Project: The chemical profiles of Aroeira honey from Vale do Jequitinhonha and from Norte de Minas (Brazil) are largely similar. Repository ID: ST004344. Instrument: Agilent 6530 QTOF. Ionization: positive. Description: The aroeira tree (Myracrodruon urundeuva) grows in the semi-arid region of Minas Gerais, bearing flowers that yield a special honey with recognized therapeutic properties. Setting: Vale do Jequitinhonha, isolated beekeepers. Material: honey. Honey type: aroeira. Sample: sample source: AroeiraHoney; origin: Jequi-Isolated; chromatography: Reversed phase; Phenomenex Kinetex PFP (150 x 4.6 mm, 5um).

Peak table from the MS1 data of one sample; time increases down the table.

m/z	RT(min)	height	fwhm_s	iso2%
144.046	11.01	1.8e3	11	-
295.147	11.01	1.4e3	5	-
188.070	11.01	1.2e3	7	-
348.085	11.01	1.1e3	9	-
125.096	11.01	1.1e3	7	-
134.892	11.01	1.1e3	9	-
149.097	11.01	1.0e3	4	-
275.119	11.02	2.2e3	5	-
189.127	11.02	2.0e3	4	-
123.116	11.02	1.9e3	10	-
441.804	11.02	1.7e3	10	-
207.137	11.02	1.3e3	5	-
116.931	11.02	1.2e3	29	-
199.087	11.02	1.0e3	4	-
453.343	11.02	1.0e3	5	-
329.172	11.02	2.1e3	16	-
281.136	11.02	1.6e3	7	-
159.083	11.02	1.5e3	12	-
239.091	11.02	1.4e3	8	-
147.116	11.02	1.3e3	6	-
317.122	11.02	1.1e3	9	-
167.036	11.02	1.0e3	11	-
126.950	11.02	1.0e3	6	-
179.143	11.03	1.7e3	28	-
207.140	11.03	1.3e3	4	-
104.107	11.03	1.2e3	7	-
335.101	11.04	3.0e3	23	-
299.108	11.04	1.6e3	4	-
327.136	11.04	1.4e3	4	-
209.113	11.04	1.3e3	5	-
151.038	11.04	1.1e3	7	-
229.142	11.04	1.1e3	12	-
162.111	11.04	1.0e3	5	-
144.043	11.05	1.8e3	5	-
261.128	11.05	9.9e2	3	-
307.112	11.06	1.6e3	8	-
471.176	11.06	1.4e3	8	-
279.156	11.06	1.2e3	3	-
391.280	11.06	1.2e3	4	-
245.092	11.07	1.9e3	3	-
345.151	11.07	1.8e3	7	-
363.119	11.07	9.9e2	3	-
397.140	11.08	3.8e3	5	-
297.242	11.08	1.8e3	15	-
249.109	11.08	1.2e3	4	-
194.120	11.08	1.0e3	4	-
112.955	11.08	1.8e3	11	-
228.066	11.08	1.6e3	5	-
161.058	11.08	1.2e3	10	-
387.096	11.09	3.0e3	5	-
351.133	11.09	2.0e3	4	-
365.113	11.10	3.8e3	5	-
201.080	11.10	1.6e3	7	-
203.081	11.10	1.4e3	4	-
141.958	11.10	1.3e3	21	-
124.039	11.10	9.8e2	16	-
186.118	11.11	1.5e3	8	-
217.048	11.11	1.3e3	6	-
347.198	11.11	1.3e3	4	-
391.127	11.11	1.2e3	4	-
289.126	11.11	1.1e3	31	-
370.145	11.12	1.6e3	4	-
369.064	11.12	1.3e3	7	-
285.130	11.13	2.3e3	7	-
244.944	11.13	1.4e3	3	-
386.149	11.13	1.0e3	6	-
247.085	11.13	1.8e3	6	-
287.147	11.13	1.7e3	7	-
151.076	11.13	1.0e3	9	-
420.202	11.14	3.3e3	7	-
344.149	11.14	3.2e3	9	-
158.060	11.14	1.3e3	7	-
305.158	11.14	1.1e3	14	-
221.082	11.15	1.3e3	5	-
127.073	11.15	1.3e3	20	-
444.245	11.15	1.2e3	5	-
160.007	11.15	1.1e3	2	-
657.367	11.16	3.0e3	4	-
123.116	11.16	2.9e3	5	-
148.039	11.16	2.6e3	4	-
119.086	11.16	1.4e3	12	-
322.105	11.16	1.2e3	4	-
317.118	11.16	1.2e3	13	-
261.044	11.16	1.1e3	24	-
151.112	11.17	3.9e3	7	-
340.180	11.17	2.8e3	7	-
105.069	11.17	2.1e3	9	-
120.044	11.17	2.0e3	5	-
133.101	11.17	1.6e3	5	-
321.130	11.17	1.5e3	8	-
109.074	11.17	1.5e3	12	-
169.122	11.17	1.5e3	6	-
162.056	11.17	1.3e3	15	-
411.117	11.17	1.2e3	6	-
331.176	11.18	2.1e3	6	-
129.102	11.18	1.8e3	5	-
149.059	11.18	1.8e3	7	-
415.129	11.18	2.0e3	6	-
165.092	11.18	2.0e3	7	-
268.065	11.18	1.7e3	29	-
517.225	11.18	1.2e3	6	-
347.162	11.18	1.2e3	3	-
347.203	11.18	1.0e3	4	-
399.155	11.18	9.7e2	6	-
104.106	11.18	9.5e2	5	-
445.174	11.19	2.1e3	5	-
305.065	11.19	1.7e3	6	-
105.034	11.19	1.6e3	18	-
217.105	11.19	1.5e3	19	-
153.090	11.19	1.3e3	6	-
270.070	11.19	1.1e3	5	-
281.136	11.19	1.1e3	5	-
387.160	11.20	3.3e3	4	-
459.163	11.20	3.2e3	4	-
251.090	11.20	2.9e3	5	-
257.118	11.20	1.3e3	4	-
348.087	11.20	1.1e3	6	-
287.149	11.21	1.5e3	8	-
309.123	11.21	1.3e3	4	-
249.097	11.21	1.2e3	3	-
370.133	11.21	1.1e3	3	-
261.130	11.21	1.1e3	15	-
359.106	11.21	1.0e3	4	-
371.129	11.22	1.4e3	3	-
308.088	11.22	1.3e3	5	-
114.091	11.22	1.1e3	22	-
362.186	11.22	1.1e3	4	-
182.190	11.23	1.5e3	10	-
201.124	11.23	1.5e3	14	-
313.166	11.23	1.0e3	8	-
265.023	11.24	1.3e3	28	-
321.125	11.24	1.3e3	6	-
255.085	11.24	9.7e2	5	-
117.070	11.25	1.4e3	4	-
352.095	11.25	1.0e3	12	-
204.980	11.25	1.0e3	13	-
118.065	11.26	3.0e3	4	-
121.064	11.26	2.6e3	4	-
144.045	11.26	2.6e3	6	-
116.931	11.26	1.3e3	8	-
293.095	11.26	1.0e3	6	-
255.117	11.26	9.5e2	5	-
241.944	11.27	2.3e3	74	-
303.145	11.27	1.2e3	3	-
309.129	11.27	1.1e3	5	-
449.201	11.27	1.0e3	8	-
137.964	11.28	1.1e3	21	-
122.128	11.28	1.1e3	12	-
209.113	11.28	1.1e3	15	-
138.100	11.28	1.0e3	9	-
239.126	11.29	1.8e3	4	-
351.172	11.29	1.4e3	5	-
133.065	11.29	1.2e3	9	-
253.104	11.29	1.6e3	4	-
477.821	11.29	1.0e3	11	-
100.932	11.30	1.7e3	8	-
442.175	11.30	1.5e3	4	-
273.101	11.30	1.4e3	5	-
135.116	11.30	1.4e3	10	-
369.065	11.30	1.4e3	10	-
116.974	11.30	1.3e3	4	-
167.035	11.30	1.3e3	26	-
126.966	11.30	1.2e3	55	-
149.096	11.30	1.1e3	13	-
167.107	11.30	1.1e3	6	-
299.110	11.31	1.6e3	5	-
211.130	11.31	1.3e3	4	-
227.126	11.31	1.3e3	5	-
267.120	11.32	3.8e3	5	-
271.151	11.32	1.6e3	8	-
279.159	11.32	1.5e3	16	-
201.122	11.32	1.4e3	9	-
299.104	11.32	1.2e3	6	-
348.123	11.32	1.0e3	8	-
343.138	11.32	9.7e2	5	-
153.128	11.33	2.0e3	7	-
161.060	11.33	1.6e3	21	-
417.145	11.33	1.4e3	6	-
341.145	11.33	1.2e3	8	-
446.795	11.33	1.1e3	20	-
401.172	11.33	1.0e3	3	-
297.239	11.34	2.0e3	17	-
391.283	11.34	1.5e3	8	-
364.232	11.34	1.2e3	5	-
132.101	11.34	1.1e3	8	-
141.091	11.34	1.1e3	9	-
265.105	11.34	1.1e3	9	-
303.150	11.35	1.3e3	3	-
144.080	11.35	1.1e3	8	-
339.195	11.35	9.6e2	2	-
362.192	11.35	3.2e3	4	-
701.395	11.35	1.4e3	5	-
111.089	11.35	1.3e3	13	-
370.173	11.35	1.2e3	5	-
261.043	11.36	1.1e3	4	-
287.153	11.36	9.7e2	2	-
402.191	11.37	1.2e3	13	-
360.181	11.37	1.2e3	4	-
114.090	11.37	9.9e2	7	-
349.181	11.37	9.7e2	13	-
